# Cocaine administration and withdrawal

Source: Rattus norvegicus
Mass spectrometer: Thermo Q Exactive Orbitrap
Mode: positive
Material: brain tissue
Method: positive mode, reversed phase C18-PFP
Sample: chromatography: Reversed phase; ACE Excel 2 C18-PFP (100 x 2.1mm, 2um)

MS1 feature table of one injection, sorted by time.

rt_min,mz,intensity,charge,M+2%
3.00,688.9,7.1e4,-,-
3.00,545.8,6.7e4,-,-
3.00,852.3,5.6e4,-,-
3.00,887.0,5.3e4,-,-
3.00,262.1,5.1e4,-,-
3.00,623.7,4.6e4,-,-
3.00,626.3,3.9e4,-,-
3.00,549.1,3.9e4,-,-
3.00,706.7,3.9e4,-,-
3.00,784.5,3.7e4,-,-
3.00,630.0,3.5e4,-,-
3.01,758.2,1.5e5,-,-
3.01,800.4,1.1e5,-,-
3.01,809.2,1.1e5,-,-
3.01,695.9,7.9e4,1,-
3.01,254.1,7.0e4,1,-
3.01,943.4,6.2e4,1,-
3.01,606.8,6.0e4,-,-
3.01,688.4,5.3e4,-,-
3.01,801.8,4.9e4,-,-
3.01,925.5,4.0e4,-,-
3.01,243.2,3.7e4,-,-
3.01,832.6,3.3e4,-,-
3.02,682.2,1.3e5,-,-
3.02,927.5,6.5e4,-,-
3.02,708.1,6.2e4,-,-
3.02,698.5,6.0e4,-,-
3.02,715.0,5.0e4,-,-
3.02,693.4,4.8e4,1,-
3.02,815.0,4.1e4,-,-
3.02,801.2,9.3e4,1,-
3.02,812.0,7.9e4,-,-
3.02,638.0,5.9e4,-,-
3.02,841.5,5.3e4,-,-
3.02,559.7,4.1e4,-,-
3.02,568.7,3.6e4,-,-
3.03,601.7,6.0e4,-,-
3.03,598.4,4.8e4,-,-
3.03,162.1,4.6e4,-,-
3.03,569.5,3.6e4,-,-
3.03,253.3,3.3e4,-,-
3.04,971.5,1.4e5,1,-
3.04,970.9,7.1e4,-,-
3.04,863.0,7.0e4,-,-
3.04,279.2,6.8e4,-,-
3.04,781.6,5.7e4,-,-
3.04,815.8,5.4e4,-,-
3.04,913.4,5.2e4,-,-
3.04,628.2,5.2e4,-,-
3.04,635.0,4.4e4,-,-
3.04,923.5,4.3e4,-,-
3.04,657.2,4.3e4,-,-
3.04,280.2,4.2e4,-,-
3.04,643.4,3.7e4,-,-
3.04,573.6,3.7e4,-,-
3.04,549.5,3.6e4,-,-
3.04,618.6,3.5e4,-,-
3.04,835.2,3.5e4,-,-
3.04,830.5,3.4e4,1,-
3.04,237.1,1.5e5,1,-
3.04,216.2,6.4e4,-,-
3.04,762.8,5.8e4,-,-
3.04,795.9,5.6e4,-,-
3.04,636.0,5.5e4,-,-
3.04,747.1,5.0e4,-,-
3.04,807.8,4.4e4,-,-
3.04,620.8,4.1e4,-,-
3.04,985.9,3.5e4,-,-
3.04,707.5,3.4e4,-,-
3.05,346.2,7.1e4,-,-
3.05,680.8,7.1e4,-,-
3.05,608.3,6.9e4,-,-
3.05,986.5,6.6e4,1,-
3.05,805.0,5.8e4,-,-
3.05,347.3,5.0e4,-,-
3.05,912.5,4.5e4,-,-
3.05,803.7,4.3e4,-,-
3.05,587.1,3.8e4,-,-
3.05,710.6,3.6e4,-,-
3.05,967.4,3.6e4,1,-
3.05,706.1,3.3e4,-,-
3.06,897.6,1.5e5,-,-
3.06,756.0,1.2e5,-,-
3.06,778.1,1.1e5,-,-
3.06,793.0,8.4e4,-,-
3.06,739.9,8.4e4,-,-
3.06,902.9,7.7e4,-,-
3.06,211.2,7.3e4,-,-
3.06,780.7,6.6e4,-,-
3.06,692.4,5.9e4,-,-
3.06,788.2,5.4e4,-,-
3.06,838.1,4.8e4,-,-
3.06,948.2,4.4e4,-,-
3.06,907.0,4.3e4,-,-
3.06,837.0,4.3e4,-,-
3.06,974.9,4.2e4,-,-
3.06,938.7,4.2e4,1,-
3.06,831.8,3.9e4,-,-
3.06,273.1,3.9e4,-,-
3.06,348.2,3.9e4,-,-
3.06,646.5,3.7e4,-,-
3.06,875.3,3.3e4,-,-
3.06,714.6,3.3e4,-,-
3.06,760.6,1.2e5,-,-
3.06,811.6,1.1e5,-,-
3.06,898.2,9.6e4,-,-
3.06,778.7,7.9e4,-,-
3.06,592.3,7.5e4,-,-
3.06,834.0,7.5e4,-,-
3.06,829.2,7.2e4,-,-
3.06,816.6,7.0e4,-,-
3.06,685.7,6.0e4,-,-
3.06,776.0,6.0e4,-,-
3.06,787.0,5.8e4,-,-
3.06,358.2,5.0e4,-,-
3.06,893.9,4.8e4,-,-
3.06,863.3,4.7e4,-,-
3.06,503.3,4.5e4,-,-
3.06,713.6,4.4e4,-,-
3.06,667.4,3.7e4,-,-
3.06,861.8,3.7e4,-,-
3.06,995.5,3.5e4,-,-
3.06,666.4,3.3e4,-,-
3.06,225.2,3.3e4,-,-
3.07,854.9,1.3e5,-,-
3.07,777.7,9.5e4,-,-
3.07,550.5,8.8e4,-,-
3.07,964.5,5.6e4,1,-
3.07,821.6,4.5e4,-,-
3.07,966.2,4.4e4,-,-
3.07,629.2,4.0e4,1,-
3.07,840.9,3.8e4,-,-
3.07,800.6,3.7e4,-,-
3.08,765.3,1.4e5,-,-
3.08,591.6,1.1e5,1,-
3.08,931.6,9.6e4,-,-
3.08,784.2,7.0e4,1,-
3.08,724.3,6.5e4,-,-
3.08,779.7,6.5e4,-,-
3.08,649.0,5.5e4,-,-
3.08,674.6,4.5e4,-,-
3.08,322.1,3.9e4,1,-
3.08,703.5,3.9e4,-,-
3.08,708.0,3.5e4,-,-
3.08,749.3,3.5e4,-,-
3.08,973.7,3.4e4,-,-
3.08,833.1,3.4e4,-,-
3.08,876.5,3.3e4,-,-
3.08,782.1,6.4e4,-,-
3.08,969.8,6.2e4,-,-
3.08,547.5,5.6e4,-,-
3.08,578.3,5.1e4,-,-
3.08,332.3,4.7e4,-,-
3.09,720.0,1.4e5,-,-
3.09,931.2,1.0e5,1,-
3.09,738.9,4.5e4,-,-
3.09,481.3,4.4e4,-,-
3.09,473.4,4.1e4,-,-
3.09,867.8,3.7e4,-,-
3.09,669.7,3.6e4,-,-
3.10,718.8,1.1e5,-,-
3.10,579.0,7.9e4,-,-
3.10,867.1,5.1e4,-,-
3.10,797.2,4.6e4,-,-
3.10,232.1,4.4e4,-,-
3.10,620.4,3.8e4,-,-
3.10,600.2,3.5e4,-,-
3.11,279.3,1.2e5,-,-
3.11,731.0,8.9e4,-,-
3.11,95.6,8.4e4,-,-
3.11,795.4,6.3e4,-,-
3.11,614.0,5.4e4,-,-
3.11,750.2,5.3e4,-,-
3.11,687.6,5.2e4,-,-
3.11,504.5,5.2e4,-,-
3.11,817.8,5.1e4,-,-
3.11,999.1,4.7e4,-,-
3.11,789.5,4.3e4,-,-
3.11,622.4,4.2e4,1,-
3.11,847.6,4.0e4,-,-
3.11,899.6,3.8e4,-,-
3.11,983.9,3.6e4,-,-
3.11,208.2,3.4e4,-,-
3.11,892.9,3.3e4,-,-
3.11,753.2,1.4e5,-,-
3.11,801.6,5.9e4,-,-
3.11,817.4,5.9e4,-,-
3.11,771.9,5.8e4,-,-
3.11,729.5,4.9e4,-,-
3.11,818.9,4.9e4,-,-
3.11,957.7,4.4e4,-,-
3.11,507.8,4.0e4,-,-
3.11,675.3,3.5e4,-,-
3.11,699.3,3.3e4,-,-
3.12,763.5,9.8e4,1,-
3.12,608.8,8.9e4,-,-
3.12,619.8,8.7e4,-,-
3.12,733.2,7.7e4,-,-
3.12,636.5,7.4e4,1,-
3.12,613.6,5.9e4,-,-
